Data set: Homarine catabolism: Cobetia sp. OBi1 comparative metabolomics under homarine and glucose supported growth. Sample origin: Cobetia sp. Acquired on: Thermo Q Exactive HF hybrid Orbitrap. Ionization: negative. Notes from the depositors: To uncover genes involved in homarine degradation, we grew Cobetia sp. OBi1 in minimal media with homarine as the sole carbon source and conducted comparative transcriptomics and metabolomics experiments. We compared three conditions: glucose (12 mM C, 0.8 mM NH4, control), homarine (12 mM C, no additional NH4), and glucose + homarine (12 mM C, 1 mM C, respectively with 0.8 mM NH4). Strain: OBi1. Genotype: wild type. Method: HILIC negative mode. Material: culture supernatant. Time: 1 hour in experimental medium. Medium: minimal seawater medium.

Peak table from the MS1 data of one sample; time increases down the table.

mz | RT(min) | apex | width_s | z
87.008 | 0.09 | 4.7e5 | 9 | -
112.998 | 0.09 | 3.9e5 | 10 | -
122.024 | 0.09 | 3.4e5 | 8 | -
100.003 | 0.09 | 3.1e5 | 3 | -
84.019 | 0.09 | 2.2e5 | 5 | -
134.035 | 0.10 | 4.9e5 | 3 | -
163.062 | 0.10 | 4.8e5 | 3 | -
110.035 | 0.10 | 4.1e5 | 3 | -
105.045 | 0.10 | 3.9e5 | 3 | -
121.051 | 0.10 | 3.8e5 | 3 | -
150.067 | 0.10 | 3.7e5 | 3 | -
133.051 | 0.10 | 3.5e5 | 4 | -
123.055 | 0.10 | 3.0e5 | 4 | -
88.003 | 0.10 | 2.9e5 | 12 | -
71.013 | 0.10 | 2.5e5 | 20 | -
111.055 | 0.10 | 2.3e5 | 5 | -
138.067 | 0.10 | 2.1e5 | 3 | -
101.023 | 0.10 | 1.9e5 | 14 | -
172.007 | 0.10 | 1.6e5 | 12 | -
96.056 | 0.10 | 1.3e5 | 6 | -
112.985 | 0.10 | 7.6e4 | 19 | -
93.017 | 0.10 | 5.4e4 | 7 | -
171.067 | 0.12 | 4.7e5 | 4 | -
118.040 | 0.12 | 4.5e5 | 4 | -
67.006 | 0.12 | 1.4e5 | 8 | -
113.023 | 0.12 | 7.2e4 | 27 | -
322.070 | 0.14 | 2.4e5 | 7 | -
142.087 | 0.14 | 9.1e4 | 12 | -
161.913 | 0.15 | 1.4e5 | 11 | -
91.021 | 0.17 | 2.3e5 | 54 | -
215.010 | 0.17 | 2.1e5 | 83 | -
100.039 | 0.18 | 2.3e5 | 36 | -
227.292 | 0.18 | 9.8e4 | 6 | -
448.181 | 0.18 | 7.0e4 | 5 | -
164.035 | 0.20 | 6.0e4 | 7 | -
299.092 | 0.20 | 6.0e4 | 16 | -
265.158 | 0.21 | 6.9e4 | 5 | -
201.982 | 0.21 | 6.1e4 | 9 | -
115.039 | 0.23 | 1.5e5 | 19 | -
61.027 | 0.23 | 6.2e4 | 11 | -
283.631 | 0.23 | 6.1e4 | 18 | -
149.060 | 0.24 | 6.6e4 | 9 | -
257.240 | 0.24 | 5.5e4 | 13 | -
292.192 | 0.26 | 7.6e4 | 14 | -
136.948 | 0.26 | 6.1e4 | 19 | -
123.920 | 0.29 | 5.8e4 | 11 | -
239.096 | 0.31 | 9.1e4 | 5 | -
227.281 | 0.31 | 9.0e4 | 6 | -
114.935 | 0.31 | 7.3e4 | 17 | -
111.936 | 0.31 | 7.0e4 | 20 | -
250.145 | 0.32 | 7.1e4 | 38 | -
281.249 | 0.34 | 5.5e4 | 16 | -
61.027 | 0.36 | 7.3e4 | 11 | -
272.884 | 0.37 | 2.3e5 | 39 | -
475.191 | 0.37 | 1.5e5 | 12 | -
474.287 | 0.37 | 6.1e4 | 11 | -
253.087 | 0.39 | 7.7e4 | 21 | -
285.271 | 0.39 | 6.9e4 | 17 | -
78.966 | 0.39 | 6.3e4 | 20 | -
117.091 | 0.40 | 1.4e5 | 86 | -
300.980 | 0.40 | 7.7e4 | 10 | -
340.204 | 0.40 | 6.1e4 | 19 | -
157.051 | 0.42 | 4.6e5 | 4 | -
163.062 | 0.42 | 3.6e5 | 5 | -
173.083 | 0.42 | 2.1e5 | 6 | -
94.992 | 0.42 | 6.0e4 | 5 | -
139.937 | 0.43 | 1.2e5 | 35 | -
211.063 | 0.45 | 8.5e4 | 12 | -
135.035 | 0.45 | 7.1e4 | 7 | -
92.024 | 0.46 | 4.3e5 | 5 | -
82.029 | 0.46 | 3.6e5 | 5 | -
68.013 | 0.46 | 3.1e5 | 5 | -
134.035 | 0.46 | 2.5e5 | 14 | -
95.024 | 0.46 | 2.3e5 | 6 | -
65.997 | 0.46 | 1.9e5 | 4 | -
97.040 | 0.46 | 1.8e5 | 8 | -
99.019 | 0.46 | 1.7e5 | 6 | -
127.039 | 0.46 | 8.1e4 | 7 | -
61.001 | 0.48 | 2.7e5 | 26 | -
124.051 | 0.48 | 1.9e5 | 17 | -
227.268 | 0.48 | 1.2e5 | 6 | -
238.128 | 0.48 | 7.8e4 | 31 | -
235.122 | 0.49 | 2.8e5 | 75 | -
102.055 | 0.51 | 1.6e5 | 84 | -
61.036 | 0.51 | 9.5e4 | 16 | -
265.158 | 0.54 | 8.4e4 | 6 | -
238.089 | 0.54 | 8.0e4 | 23 | -
123.055 | 0.56 | 2.7e5 | 5 | -
111.055 | 0.56 | 2.5e5 | 6 | -
110.035 | 0.56 | 2.1e5 | 6 | -
122.035 | 0.56 | 1.5e5 | 11 | -
227.264 | 0.56 | 1.4e5 | 6 | -
211.278 | 0.56 | 1.3e5 | 39 | -
137.035 | 0.56 | 8.6e4 | 25 | -
448.181 | 0.56 | 8.3e4 | 34 | -
80.011 | 0.56 | 8.2e4 | 82 | -
121.051 | 0.57 | 3.6e5 | 6 | -
150.067 | 0.57 | 2.8e5 | 15 | -
148.051 | 0.57 | 2.6e5 | 6 | -
136.051 | 0.57 | 2.3e5 | 5 | -
248.582 | 0.59 | 8.2e4 | 9 | -
99.044 | 0.59 | 5.9e4 | 6 | -
337.331 | 0.60 | 1.2e5 | 40 | -
74.024 | 0.60 | 7.9e4 | 15 | -
149.060 | 0.60 | 7.0e4 | 9 | -
195.906 | 0.62 | 1.2e5 | 24 | -
135.035 | 0.62 | 9.1e4 | 18 | -
227.258 | 0.63 | 9.9e4 | 6 | -
99.925 | 0.63 | 7.2e4 | 9 | -
61.017 | 0.65 | 8.5e4 | 16 | -
123.941 | 0.65 | 5.4e4 | 10 | -
157.086 | 0.65 | 5.2e4 | 6 | -
64.000 | 0.66 | 1.4e5 | 85 | -
212.877 | 0.71 | 1.3e5 | 37 | -
299.092 | 0.71 | 7.0e4 | 8 | -
111.936 | 0.71 | 6.2e4 | 9 | -
259.074 | 0.72 | 3.3e5 | 82 | -
136.948 | 0.72 | 6.5e4 | 7 | -
275.048 | 0.72 | 6.0e4 | 7 | -
132.056 | 0.74 | 4.7e5 | 6 | -
145.051 | 0.74 | 4.2e5 | 5 | -
92.024 | 0.74 | 3.3e5 | 5 | -
109.941 | 0.74 | 1.7e5 | 25 | -
167.057 | 0.74 | 1.1e5 | 51 | -
227.254 | 0.74 | 1.1e5 | 7 | -
281.249 | 0.74 | 6.6e4 | 6 | -
258.922 | 0.74 | 6.6e4 | 9 | -
120.056 | 0.80 | 4.8e5 | 6 | -
136.051 | 0.80 | 4.2e5 | 5 | -
66.009 | 0.80 | 4.0e5 | 4 | -
163.062 | 0.80 | 4.0e5 | 5 | -
68.013 | 0.80 | 3.9e5 | 4 | -
121.051 | 0.80 | 3.8e5 | 8 | -
133.051 | 0.80 | 3.7e5 | 4 | -
111.055 | 0.80 | 3.7e5 | 4 | -
123.055 | 0.80 | 3.7e5 | 4 | -
105.045 | 0.80 | 3.5e5 | 6 | -
147.067 | 0.80 | 3.5e5 | 6 | -
130.040 | 0.80 | 3.5e5 | 5 | -
110.035 | 0.80 | 3.4e5 | 4 | -
131.035 | 0.80 | 3.2e5 | 6 | -
82.029 | 0.80 | 3.1e5 | 5 | -
159.067 | 0.80 | 2.9e5 | 15 | -
186.078 | 0.80 | 2.8e5 | 14 | -
118.040 | 0.80 | 2.8e5 | 10 | -
138.067 | 0.80 | 2.5e5 | 8 | -
122.035 | 0.80 | 2.2e5 | 6 | -
124.051 | 0.80 | 2.1e5 | 5 | -
157.051 | 0.80 | 2.1e5 | 11 | -
107.024 | 0.80 | 1.9e5 | 4 | -
96.056 | 0.80 | 1.6e5 | 8 | -
65.997 | 0.80 | 1.5e5 | 18 | -
189.078 | 0.80 | 1.2e5 | 12 | -
121.040 | 0.80 | 1.1e5 | 14 | -
94.029 | 0.80 | 8.3e4 | 13 | -
85.040 | 0.80 | 6.5e4 | 6 | -
61.001 | 0.82 | 1.3e5 | 9 | -
283.630 | 0.82 | 7.8e4 | 14 | -
198.023 | 0.82 | 6.4e4 | 12 | -
227.249 | 0.83 | 1.1e5 | 9 | -
139.937 | 0.83 | 7.9e4 | 12 | -
61.036 | 0.86 | 7.5e4 | 11 | -
300.980 | 0.88 | 1.6e5 | 14 | -
152.035 | 0.88 | 6.3e4 | 13 | -
149.060 | 0.88 | 5.7e4 | 9 | -
265.158 | 0.89 | 7.2e4 | 7 | -
66.009 | 0.91 | 3.3e5 | 4 | -
100.003 | 0.91 | 1.3e5 | 6 | -
129.030 | 0.91 | 5.4e4 | 6 | -
61.001 | 0.92 | 2.8e5 | 45 | -
162.067 | 0.92 | 1.1e5 | 6 | -
74.024 | 0.92 | 8.8e4 | 6 | -
214.081 | 0.94 | 4.8e5 | 6 | -
91.029 | 1.00 | 4.6e5 | 4 | -
237.125 | 1.00 | 4.5e5 | 76 | -
171.067 | 1.00 | 1.8e5 | 3 | -
175.062 | 1.00 | 1.4e5 | 8 | -
239.095 | 1.00 | 8.7e4 | 13 | -
92.050 | 1.02 | 3.3e5 | 18 | -
312.173 | 1.02 | 1.8e5 | 41 | -
227.241 | 1.02 | 1.6e5 | 7 | -
313.932 | 1.02 | 1.4e5 | 31 | -
235.954 | 1.03 | 2.6e5 | 35 | -
129.091 | 1.03 | 1.3e5 | 41 | -
283.630 | 1.03 | 9.9e4 | 28 | -
99.044 | 1.03 | 7.8e4 | 8 | -
215.082 | 1.05 | 1.1e5 | 13 | -
238.089 | 1.05 | 9.7e4 | 27 | -
336.328 | 1.06 | 4.0e5 | 86 | -
77.969 | 1.06 | 1.5e5 | 42 | -
239.140 | 1.06 | 1.5e5 | 8 | -
169.098 | 1.08 | 1.3e5 | 67 | -
172.007 | 1.08 | 7.7e4 | 29 | -
163.062 | 1.09 | 4.8e5 | 4 | -
81.045 | 1.09 | 4.8e5 | 4 | -
134.035 | 1.09 | 4.8e5 | 6 | -
82.029 | 1.09 | 4.7e5 | 6 | -
110.035 | 1.09 | 4.5e5 | 5 | -
95.024 | 1.09 | 4.3e5 | 6 | -
148.051 | 1.09 | 4.2e5 | 6 | -
